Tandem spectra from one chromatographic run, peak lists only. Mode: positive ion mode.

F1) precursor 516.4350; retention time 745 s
254.2487; 1000
236.2371; 972
498.4567; 583
272.2552; 344
273.2592; 191
480.4568; 146
499.4465; 139
237.2209; 135
254.2672; 128
255.2608; 112
290.2648; 112
480.4375; 112
60.0495; 98
274.1773; 89
237.2420; 86
477.2551; 86
301.1400; 82
256.1913; 75

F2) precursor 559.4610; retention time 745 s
250.1790; 1000
251.1772; 97
221.1132; 41
559.4595; 36
520.0117; 32
338.9803; 22
123.9443; 19
259.1288; 18
263.2448; 18
321.2645; 17
378.0491; 17
407.1524; 17
269.0662; 16
409.3291; 16
335.2548; 15
367.2794; 15
519.2681; 15
520.0549; 15

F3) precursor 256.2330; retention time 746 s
88.0753; 1000
102.0889; 383
116.1104; 236
83.0872; 214
88.0822; 210
131.1299; 165
102.0949; 133
74.0607; 132
71.0894; 131
130.1203; 126
158.1533; 119
117.1125; 116
197.0899; 116
97.1064; 113
109.1040; 92
169.0774; 86
186.1910; 80
81.0734; 77

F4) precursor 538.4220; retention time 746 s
466.4815; 1000
496.3253; 508
491.3305; 492
181.1171; 410
202.0887; 410
234.0097; 410
327.2104; 410
325.2108; 393
415.8088; 393
230.0485; 361
374.9160; 361
471.2334; 361
285.2623; 344
476.4420; 344
493.2436; 344
362.2251; 328
395.2335; 328
458.3654; 328

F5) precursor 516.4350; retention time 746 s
254.2495; 1000
498.4617; 579
236.2363; 375
224.2411; 261
498.4446; 243
272.2579; 210
255.2567; 164
272.2704; 139
480.4410; 130
107.0852; 114
237.2173; 112
237.2411; 109
481.4591; 107
333.2206; 101
236.2558; 99
95.0939; 95
252.2317; 94
244.2321; 92

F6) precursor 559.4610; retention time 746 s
250.1846; 1000
250.1739; 702
251.1794; 182
547.3499; 87
321.2225; 62
447.2583; 55
463.9766; 47
219.0620; 45
369.2740; 45
233.1492; 40
433.0680; 40
492.1312; 40
497.3556; 40
437.4203; 38
458.2185; 38
304.1909; 34
403.2108; 34
497.2747; 34

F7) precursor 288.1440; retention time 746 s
273.1506; 1000
259.1349; 819
258.1286; 285
245.1117; 202
273.1655; 152
260.1398; 124
259.1490; 120
246.1360; 103
260.1504; 99
231.1134; 91
105.0775; 88
180.0992; 78
170.0995; 71
206.1192; 68
247.0387; 61
274.1483; 61
261.1503; 58
203.1845; 53

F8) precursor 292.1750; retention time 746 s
277.0921; 1000
207.1048; 650
215.0389; 546
234.1289; 478
221.1089; 448
249.1423; 358
91.0533; 336
201.0473; 321
224.1488; 298
215.0264; 277
278.0957; 246
153.0121; 239
165.0729; 231
276.0810; 231
221.1306; 216
277.1665; 216
223.1467; 209
251.1440; 202

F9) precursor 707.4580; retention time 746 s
707.4678; 1000
634.4250; 74
494.1191; 31
109.1001; 20
425.0836; 19
348.8134; 19
579.2512; 18
689.3430; 17
460.8371; 16
235.0858; 15
313.9797; 15
547.4785; 15
599.6918; 15
607.3778; 15
632.4336; 15
634.5760; 15
672.8068; 15
275.0790; 14

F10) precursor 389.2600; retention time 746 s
184.1305; 1000
175.0625; 562
301.1216; 547
241.1960; 500
372.2751; 437
333.2112; 422
104.0618; 406
95.0889; 391
151.0588; 391
228.1924; 391
266.1928; 391
159.0742; 375
161.0414; 375
163.0547; 375
217.1063; 375
315.2160; 375
339.3072; 375
233.1375; 359

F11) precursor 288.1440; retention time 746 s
273.1512; 1000
259.1367; 879
258.1322; 357
274.1555; 184
243.1967; 178
244.1138; 128
245.1246; 123
221.1268; 111
259.1567; 98
133.0628; 95
93.0755; 86
229.0906; 84
189.0872; 81
270.2378; 81
259.1079; 72
243.1142; 70
262.8983; 70
147.0782; 67

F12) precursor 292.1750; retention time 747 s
277.0946; 1000
248.1480; 857
139.0808; 748
207.1052; 695
292.1725; 537
249.1276; 484
193.0915; 390
109.0695; 347
224.0547; 295
234.1599; 284
236.1433; 274
110.0987; 263
124.1069; 253
135.0828; 253
222.1144; 242
262.1673; 242
263.1720; 242
277.1655; 242

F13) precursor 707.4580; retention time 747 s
544.3049; 1000
590.4074; 625
108.0853; 472
535.0297; 458
661.3668; 458
341.0043; 403
471.0807; 389
479.9978; 389
668.2920; 389
631.4145; 375
478.9032; 361
675.5199; 361
389.3069; 333
663.4741; 333
438.9621; 319
584.0189; 319
468.3031; 305
351.7870; 292

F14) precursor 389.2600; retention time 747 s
389.2631; 1000
161.0427; 496
137.1305; 444
217.1080; 444
177.0805; 333
345.2017; 311
159.1174; 303
189.0735; 303
273.1804; 266
179.0951; 244
202.8871; 244
329.2257; 237
234.9795; 222
247.0406; 214
81.0681; 207
259.1633; 207
111.0499; 200
191.0877; 200

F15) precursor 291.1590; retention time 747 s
277.0973; 1000
262.1535; 742
221.1450; 443
207.1448; 417
277.1775; 382
181.0804; 348
221.1343; 290
119.0855; 278
207.1004; 255
233.1148; 255
247.1375; 255
235.1445; 243
164.0786; 232
189.9384; 232
276.0929; 232
287.3337; 232
147.1138; 220
164.9241; 220

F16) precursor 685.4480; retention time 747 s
117.0965; 1000
304.9295; 849
664.1006; 830
607.2253; 811
231.1009; 679
135.0441; 623
650.6536; 623
469.2798; 604
664.9358; 547
632.3892; 509
407.3188; 453
93.0659; 434
561.6791; 434
643.9504; 434
430.3219; 396
551.9136; 396
262.1736; 377
363.7427; 377

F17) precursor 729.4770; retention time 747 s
729.4845; 1000
173.1611; 35
594.8626; 28
718.4339; 25
304.1533; 23
670.4551; 21
640.4895; 19
239.1765; 19
191.0886; 17
328.3192; 16
480.1721; 16
281.0525; 15
498.3687; 14
205.1207; 14
368.2792; 14
412.0047; 14
415.2436; 14
453.1123; 14

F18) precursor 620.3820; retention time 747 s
605.0709; 1000
291.2246; 934
603.3619; 822
175.1315; 800
303.2316; 622
99.0848; 600
248.1505; 533
287.9427; 533
387.7126; 533
411.2073; 533
427.2158; 533
467.0729; 533
83.0852; 511
135.0826; 489
232.9158; 489
373.2450; 489
441.2383; 489
495.8801; 489

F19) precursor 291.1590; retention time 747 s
277.0959; 1000
207.1093; 987
276.1735; 776
262.1506; 592
209.1159; 487
206.1002; 421
240.1390; 408
262.1721; 342
165.1107; 316
246.1169; 316
277.1874; 304
220.1065; 276
229.1675; 276
235.1435; 276
251.0515; 263
251.1164; 263
203.1738; 250
221.1216; 250

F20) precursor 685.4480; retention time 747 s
293.9548; 1000
178.0397; 846
498.5020; 795
618.1855; 795
673.7917; 616
640.5732; 590
369.2218; 564
619.3448; 538
669.4409; 538
117.1000; 513
407.2257; 513
564.2143; 513
621.2075; 513
373.2253; 487
155.0745; 462
171.1146; 462
523.4866; 462

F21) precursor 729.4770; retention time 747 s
729.4828; 1000
233.1922; 27
553.3547; 20
157.1002; 18
291.1229; 17
684.3915; 17
233.1736; 16
337.1748; 16
366.8769; 16
389.1124; 16
403.1047; 16
436.2709; 16
226.9830; 15
239.1596; 15
461.9371; 15
561.9874; 15
669.4852; 15

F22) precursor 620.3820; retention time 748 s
603.3841; 1000
493.7744; 629
376.9377; 433
603.5443; 371
209.0507; 351
420.9889; 299
472.1001; 289
285.2987; 258
447.2915; 247
495.2383; 247
207.1152; 237
233.1763; 237
147.0043; 227
386.9272; 227
531.1763; 217
550.3478; 217
217.1515; 206
556.0659; 206

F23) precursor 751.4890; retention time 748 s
751.4847; 1000
734.5552; 86
649.9936; 73
688.4492; 63
459.2158; 60
314.8038; 58
574.0822; 53
279.1758; 50
616.3763; 50
676.1752; 50
708.4779; 50
281.2381; 48
510.2274; 48
233.1544; 45
509.9809; 45
601.9479; 45
659.4502; 45
668.1482; 45

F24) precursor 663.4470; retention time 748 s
663.4548; 1000
420.4740; 43
477.3512; 42
298.2702; 34
334.2718; 34
365.2130; 34
566.5240; 31
278.0448; 30
621.4001; 30
268.1315; 27
439.1016; 27
148.0409; 26
256.9911; 24
314.0191; 24
117.0911; 22
187.0712; 22
365.1906; 22
527.3425; 22

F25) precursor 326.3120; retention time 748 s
256.2656; 1000
285.1084; 130
310.1863; 114
257.2732; 99
284.2938; 77
130.1245; 75
286.1142; 71
257.2655; 62
241.0787; 60
228.1082; 59
245.9672; 59
256.2161; 57
221.1219; 55
88.0860; 52
217.1349; 52
255.0580; 50
147.1216; 48
258.1064; 48

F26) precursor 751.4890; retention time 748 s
751.4968; 1000
167.0709; 50
401.1898; 41
465.2528; 37
670.0720; 36
312.3258; 34
597.3177; 34
403.1624; 31
571.8896; 30
592.7787; 30
241.1995; 29
733.5299; 27
188.1029; 26

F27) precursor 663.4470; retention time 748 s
663.4505; 1000
495.2833; 117
321.1619; 79
339.1385; 67
432.5057; 60
646.3940; 43
417.0585; 32
635.8168; 32
645.6002; 30
498.4770; 29
536.9263; 27
564.3603; 27
292.1599; 26
563.3195; 26
624.0593; 26
324.1563; 25
417.2416; 25
570.2868; 25

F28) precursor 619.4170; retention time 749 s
619.4108; 1000
412.2440; 440
137.1000; 403
546.2971; 337
267.0098; 243
404.2038; 225
217.0866; 215
233.1728; 206
241.1815; 197
538.9410; 197
176.1405; 187
584.4186; 187
89.0636; 178
166.1244; 178
320.1226; 178
323.2711; 178
506.7488; 178
576.4589; 178

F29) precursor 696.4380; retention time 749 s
311.2956; 1000
658.4000; 485
627.1912; 297
87.0496; 239
581.4375; 239
663.4334; 239
517.3036; 232
210.1557; 225
696.4440; 219
537.3828; 217
673.4647; 217
241.1627; 210
564.3998; 196
133.0793; 181
654.9540; 181
166.1231; 174
260.9306; 174
605.1714; 174

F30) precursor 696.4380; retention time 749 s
311.2961; 1000
311.3068; 300
59.0545; 299
490.3410; 145
115.0736; 137
311.3247; 128
149.9641; 116
626.3661; 116
661.4871; 87
656.4021; 81
283.2632; 78
454.2520; 78
211.0976; 76
367.0602; 76
417.6721; 76
633.2595; 76
553.3104; 73
623.4134; 73

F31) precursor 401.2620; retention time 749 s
245.2009; 1000
341.2941; 984
229.1156; 828
175.0562; 688
123.0473; 672
260.1464; 672
187.0620; 609
383.3333; 516
205.1948; 484
149.1319; 469
173.1396; 469
283.2686; 453
119.0896; 450
301.3102; 437
365.3411; 422
271.2094; 406
193.1216; 391
203.0902; 375

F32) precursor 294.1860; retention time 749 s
250.1254; 1000
134.0784; 984
264.1064; 754
251.1709; 721
199.0422; 689
251.0850; 689
91.0554; 656
277.2466; 656
223.1315; 606
278.1859; 590
93.0713; 543
266.0894; 525
209.0913; 492
278.9469; 492
254.0962; 459
201.0495; 443
262.1763; 443
135.0494; 426

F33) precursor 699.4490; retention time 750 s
332.2436; 1000
663.4276; 711
670.9301; 689
627.3804; 623
612.2535; 600
378.9886; 533
422.1859; 533
459.1235; 533
542.2018; 533
573.3987; 533
678.1321; 445
697.2934; 445
343.1526; 422
89.1029; 400
109.0688; 400
311.3022; 400
413.9467; 400
612.4172; 400

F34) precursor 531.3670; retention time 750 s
271.0187; 1000
501.2513; 949
491.1271; 898
386.1687; 769
325.2045; 693
522.9081; 590
198.0487; 564
233.1344; 564
396.2067; 539
414.9865; 539
423.7404; 539
515.3314; 539
177.1191; 513
233.1836; 513
326.2195; 462
351.0288; 462
373.2898; 462
427.2983; 462

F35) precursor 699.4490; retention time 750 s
699.4510; 1000
476.7684; 132
659.3619; 94
312.3039; 87
614.3438; 60
543.7497; 56
109.1016; 53
171.1021; 49
380.2396; 43
664.4462; 42
223.0475; 38
315.1852; 38
159.1336; 36
311.3026; 36
418.1777; 36
413.3572; 34
117.0870; 33
275.0429; 33

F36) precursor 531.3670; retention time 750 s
221.0317; 1000
492.2859; 591
195.0999; 568
495.3248; 545
288.1640; 523
363.0817; 523
395.2448; 523
489.2892; 523
305.1963; 500
317.1657; 500
237.1148; 477
317.2055; 477
498.2500; 477
317.1241; 455
486.3904; 455
491.2918; 432
450.9715; 409
463.1693; 409

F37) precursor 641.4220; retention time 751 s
421.4473; 1000
623.6204; 464
159.1453; 413
636.4102; 330
159.1390; 321
543.2678; 295
122.1030; 259
295.1917; 214
574.1215; 205
570.1700; 196
528.7351; 188
323.3262; 179
365.9651; 179
419.2423; 179
542.4019; 179
595.3807; 179
601.0515; 179
601.3398; 179

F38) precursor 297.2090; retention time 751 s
267.2084; 1000
81.0708; 463
297.2097; 447
199.1404; 350
96.9214; 325
226.1633; 317
269.1331; 317
157.0896; 309
139.0409; 277
172.1101; 268
239.1354; 252
270.1310; 228
271.8398; 228
119.0537; 220
181.0846; 220
97.1057; 211
169.1575; 211
210.0800; 211

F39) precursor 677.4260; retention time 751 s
677.4314; 1000
471.1524; 93
652.2164; 85
108.0885; 77
375.2077; 77
650.0910; 71
555.1215; 69
469.1444; 66
487.3204; 66
637.9995; 66
102.0661; 63
241.0978; 63
407.7917; 60
335.1149; 58
313.8869; 55
363.2555; 55
438.2646; 55
489.0720; 55

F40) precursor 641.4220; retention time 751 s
255.2338; 1000
528.1906; 918
189.1711; 858
277.8316; 796
612.4027; 796
493.5670; 735
481.2124; 653
443.3752; 572
166.1204; 531
283.2590; 531
352.1133; 531
361.2430; 510
574.2749; 470
322.9984; 449
624.6196; 449
99.0773; 429
104.1129; 429
263.1501; 429

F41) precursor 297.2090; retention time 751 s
187.1285; 1000
297.2088; 970
257.2673; 784
269.1227; 784
279.2322; 672
186.1283; 616
154.8939; 560
156.0972; 466
203.1149; 466
227.1254; 466
253.0808; 466
266.1084; 448
228.0879; 429
239.1565; 392
254.1673; 392
81.0719; 373
133.1014; 373
167.0323; 373

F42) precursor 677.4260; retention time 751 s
290.1788; 1000
312.1352; 328
371.1932; 328
591.0601; 311
415.9961; 294
641.4388; 294
289.1504; 260
625.4472; 235
201.1311; 227
642.9260; 227
525.8754; 218
235.1065; 202
318.0686; 193
337.2382; 193
655.4128; 193
502.4148; 176
513.3607; 176
193.1062; 168

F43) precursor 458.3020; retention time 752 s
440.3163; 1000
377.2710; 354
192.0718; 349
412.3398; 316
262.1025; 306
358.2479; 272
358.1647; 243
417.2989; 218
152.1041; 204
180.0249; 194
191.0874; 175
321.9138; 160
417.2709; 160
218.0831; 155
182.0486; 146
331.2340; 136
234.1169; 121
194.0791; 117

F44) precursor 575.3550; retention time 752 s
538.0129; 1000
153.0904; 842
485.4434; 842
532.6721; 842
372.2260; 816
267.0500; 789
333.2273; 710
422.0533; 710
233.1932; 684
95.0840; 632
258.8558; 632
391.2798; 605
375.2478; 579
302.2113; 553
307.3068; 553
319.1520; 553
331.2781; 553
184.8901; 526

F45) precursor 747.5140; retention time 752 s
747.5249; 1000
407.0728; 45
729.5289; 37
332.1228; 34
329.1525; 31
156.0943; 29
233.1701; 29
186.1280; 26
404.7462; 26
662.9984; 26
363.1462; 25
725.4521; 25
458.2491; 24
174.1235; 22
223.1463; 22
431.2236; 22
503.3307; 22
557.3794; 22

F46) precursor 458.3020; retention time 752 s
440.3109; 1000
440.3322; 675
263.1162; 372
422.3100; 334
180.0320; 241
206.0872; 221
262.1021; 206
152.0343; 196
262.1133; 192
274.1404; 192
417.2478; 192
417.2878; 182
208.0511; 177
159.1104; 147
269.1140; 147
283.2530; 142
101.1212; 138
386.3214; 133

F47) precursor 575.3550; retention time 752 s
294.1068; 1000
507.3796; 760
245.1083; 600
325.2791; 600
335.2584; 600
330.2020; 560
502.4335; 520
317.0345; 500
133.0892; 480
219.0620; 480
377.2898; 480
398.9141; 480
216.0655; 440
283.9023; 420
289.0483; 420
343.2613; 420
557.4100; 420
254.1201; 400

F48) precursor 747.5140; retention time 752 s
659.4669; 1000
505.0907; 672
437.1729; 500
264.8394; 482
373.0809; 482
702.5071; 448
103.0789; 414
268.9698; 414
356.8303; 379
632.4194; 379
713.4322; 379
219.1593; 345
233.1398; 345
317.2863; 345
426.2811; 345
447.2796; 345
645.3766; 345
231.1541; 328

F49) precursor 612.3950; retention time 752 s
303.1742; 1000
423.3001; 824
312.2501; 765
567.3127; 706
569.5779; 676
312.9097; 647
123.1181; 618
363.1076; 618
578.0697; 618
594.4668; 618
312.2867; 588
322.9807; 588
356.8283; 588
357.1110; 588
367.3533; 588
371.1956; 588
431.7838; 588
551.2709; 588

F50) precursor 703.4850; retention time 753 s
703.4951; 1000
528.5141; 50
136.0876; 39
223.1043; 37
685.4551; 32
133.0844; 31
510.4964; 29
178.0251; 28
599.7328; 26
125.0980; 25
126.1381; 25
469.1691; 25
500.7841; 25
570.9603; 24
101.0570; 23
485.3972; 23
535.8120; 23
188.1525; 22

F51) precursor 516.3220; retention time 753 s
516.3179; 1000
275.2595; 864
140.0673; 635
284.8096; 600
254.2520; 582
246.0002; 546
412.3078; 511
205.1597; 476
215.0594; 459
310.0698; 459
363.1556; 459
459.7696; 459
195.1113; 441
265.1721; 406
395.2762; 406
499.4702; 406
196.1260; 388
345.9214; 388

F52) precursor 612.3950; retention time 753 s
491.9328; 1000
273.0972; 848
157.0912; 610
536.8535; 610
549.4318; 441
412.2158; 424
478.2794; 424
571.3857; 424
324.2581; 407
314.2243; 390
161.1310; 356
342.9943; 339
433.4619; 339
512.7352; 339
585.3212; 339
59.0463; 322
138.0944; 322
443.3153; 322

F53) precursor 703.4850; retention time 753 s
510.4850; 1000
528.5044; 870
677.4467; 662
662.6297; 580
553.9006; 538
539.6983; 517
515.1296; 497
471.1765; 476
636.9760; 476
133.0931; 435
412.1323; 435
337.2288; 414
339.2525; 393
399.1348; 393
449.3493; 393
510.4955; 393
343.7278; 373
352.1927; 373

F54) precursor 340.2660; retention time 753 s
151.0775; 1000
340.2666; 839
323.2691; 833
229.1569; 778
258.2795; 760
147.1227; 704
267.0854; 611
290.2151; 611
150.0645; 574
250.1134; 556
273.1085; 556
220.1071; 463
236.1555; 463
109.1012; 445
191.1409; 426
198.1829; 426
174.0900; 407
297.1547; 407

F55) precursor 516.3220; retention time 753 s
475.2118; 1000
354.1014; 554
364.1844; 391
163.1154; 337
355.0371; 315
317.2201; 294
343.1573; 294
475.3337; 283
425.1912; 272
432.0792; 261
404.2524; 250
499.3365; 250
332.8789; 228
435.2736; 228
224.2014; 217
247.1346; 217
318.7749; 217
481.3476; 217

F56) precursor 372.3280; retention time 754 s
372.3295; 1000
175.0627; 364
243.1191; 287
161.1362; 248
203.1162; 204
230.1075; 165
131.0886; 154
161.0505; 143
367.1741; 143
245.1315; 138
259.7094; 138
272.2375; 138
161.0419; 132
261.0401; 132
354.3170; 132
107.0829; 127
159.0869; 121
113.0597; 116

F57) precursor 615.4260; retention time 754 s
113.0605; 1000
552.3368; 886
256.8256; 800
197.1129; 771
308.1919; 742
208.1128; 714
310.2409; 714
570.4218; 714
319.1709; 685
252.9565; 657
415.2555; 629
416.2662; 629
451.5224; 629
304.0945; 600
446.9788; 600
558.4119; 600
278.1716; 571
530.2690; 571

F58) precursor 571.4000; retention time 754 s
403.2010; 1000
515.2205; 871
314.1605; 775
227.1999; 678
363.2455; 678
491.6636; 678
133.0856; 645
357.2365; 645
283.8381; 613
251.1547; 581
417.2779; 581
438.0911; 581
542.0199; 581

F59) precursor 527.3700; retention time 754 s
445.3361; 1000
282.2107; 531
202.0467; 484
492.4390; 344
500.3081; 344
89.0585; 328
197.1368; 328
321.1850; 328
284.3008; 312
308.9103; 312
358.2112; 312
367.3380; 312
135.0903; 281
210.1047; 281
249.1592; 281
254.2880; 281
324.8192; 281

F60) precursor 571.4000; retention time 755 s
527.4027; 1000
427.2915; 865
388.6974; 635
214.9611; 577
311.1074; 558
530.2885; 538
406.9706; 519
485.3500; 519
97.1004; 481
263.1526; 481
265.0338; 462
106.0318; 423
179.1090; 423
485.0134; 423
395.2596; 404
482.0077; 404
103.0738; 365
123.9382; 365

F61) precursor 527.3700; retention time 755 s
510.4908; 1000
368.3399; 640
287.3326; 419
482.3683; 407
135.1017; 349
303.0235; 326
500.3090; 314
425.3560; 302
359.2074; 291
386.1868; 291
339.9903; 279
157.0889; 268
287.1583; 256
274.1015; 244
281.1078; 244
313.0795; 244
351.7921; 244
413.2796; 244

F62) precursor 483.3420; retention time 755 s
329.1759; 1000
198.8690; 750
299.1163; 725
287.0984; 675
443.2967; 675
313.1703; 625
384.2127; 625
399.3038; 600
242.0964; 575
335.1762; 575
283.1720; 525
439.2837; 525
275.1317; 500
343.1849; 500
427.2510; 500
116.0458; 475
240.1425; 475
387.8080; 475

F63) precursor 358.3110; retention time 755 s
261.0919; 1000
133.1035; 793
109.0690; 774
301.2697; 623
187.0086; 528
342.2229; 528
115.0569; 491
203.1714; 472
243.0798; 472
249.1809; 472
241.2011; 453
244.0949; 453
249.1678; 453
217.1780; 434
116.0521; 415
298.2025; 415
327.2092; 415
217.0855; 396

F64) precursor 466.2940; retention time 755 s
425.2832; 1000
385.1698; 429
426.2976; 421
226.2584; 350
261.1587; 229
305.2207; 193
267.2822; 179
301.1130; 179
287.9642; 164
100.9598; 150
426.2754; 150
399.1921; 136
239.1469; 129
239.1554; 129
299.1803; 129

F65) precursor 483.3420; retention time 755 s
442.2976; 1000
95.0891; 653
446.3387; 440
401.2840; 400
465.3370; 400
207.1195; 373
207.2163; 360
402.7548; 347
249.1177; 333
404.7700; 333
134.0971; 320
340.1197; 307
443.3023; 307
465.3839; 307
164.9206; 280
438.3424; 280
119.0377; 267
174.9758; 267

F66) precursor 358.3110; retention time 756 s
358.3118; 1000
107.0865; 127
229.2005; 120
230.1830; 100
131.0160; 82
229.1091; 82
340.3068; 82
211.9633; 72
175.1500; 67
133.1045; 60
187.0544; 60
88.0199; 55
116.0514; 55
109.1079; 52
202.1572; 52
132.0799; 50
207.1329; 47
235.1340; 47

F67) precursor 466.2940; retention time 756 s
466.2898; 1000
371.1996; 627
426.2802; 611
203.0669; 561
344.1962; 512
399.1921; 479
175.0110; 446
284.1631; 429
168.9806; 396
425.3053; 396
219.1029; 380
128.0172; 363
133.0813; 347
261.0567; 347
265.1796; 330
383.7084; 330
427.2328; 330
193.0067; 314

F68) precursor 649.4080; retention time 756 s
328.2489; 1000
583.0191; 1000
590.1539; 1000
591.4185; 966
233.1596; 931
489.3584; 897
609.2580; 897
301.0576; 863
531.2007; 828
446.1081; 759
219.0575; 724
97.0704; 690
174.1325; 690
375.3097; 690
546.1367; 690
568.9384; 655
263.2353; 621
548.6101; 621

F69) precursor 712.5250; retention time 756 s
669.5326; 1000
324.2160; 844
488.1814; 844
401.1557; 781
390.9996; 750
685.3494; 750
425.3269; 719
157.1236; 688
573.4705; 688
654.5907; 688
245.2400; 656
325.2083; 625
450.2495; 625
545.3316; 625
562.4720; 625
378.3017; 594
630.5834; 594
225.1394; 562

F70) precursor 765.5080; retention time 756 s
765.4987; 1000
420.2381; 107
625.4508; 86
138.1374; 66
758.5213; 56
637.4808; 47
736.4824; 47
644.9608; 45
680.1700; 43
100.1102; 41
467.1296; 41
598.3442; 39
598.3658; 38
141.0724; 36
357.2185; 36
495.3090; 36
231.1675; 34
525.1640; 34

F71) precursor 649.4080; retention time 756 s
649.4106; 1000
59.0524; 606
607.7277; 287
175.1380; 279
181.1234; 247
593.3099; 231
231.1143; 199
599.4061; 199
606.5112; 199
414.8456; 191
537.3651; 183
239.0004; 168
397.0894; 168
256.8397; 160
390.3674; 160
551.2919; 160
422.9967; 152
631.4781; 152

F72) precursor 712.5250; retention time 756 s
712.5275; 1000
699.4602; 133
555.5240; 118
341.8287; 58
502.3359; 58
669.3807; 56
315.1977; 54
207.0644; 51
385.1664; 47
555.3406; 47
639.3929; 45
344.2002; 43
641.4245; 43
667.4070; 43
684.4319; 43
383.1962; 41
489.3030; 41
523.7600; 41

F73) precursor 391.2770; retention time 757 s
342.3319; 1000
147.1183; 947
215.1860; 842
85.1057; 789
163.0628; 704
121.1022; 684
189.1678; 579
271.2448; 579
321.0351; 579
201.1603; 561
163.1570; 526
373.3211; 526
130.0804; 509
149.0233; 509
161.0973; 509
318.2384; 491
96.0908; 474
185.1387; 474

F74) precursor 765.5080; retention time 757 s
324.1628; 1000
213.0043; 783
636.4269; 739
299.7964; 587
337.2256; 565
411.1704; 543
412.2278; 522
593.3747; 522
437.0218; 478
664.4279; 478
617.1776; 457
174.1217; 435
649.4353; 435
548.3339; 413
680.5022; 413
706.4116; 413
315.1550; 391
497.2080; 391

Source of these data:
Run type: blank
Title: CoverCrop RootExudates LCMS/MS DDA
Repository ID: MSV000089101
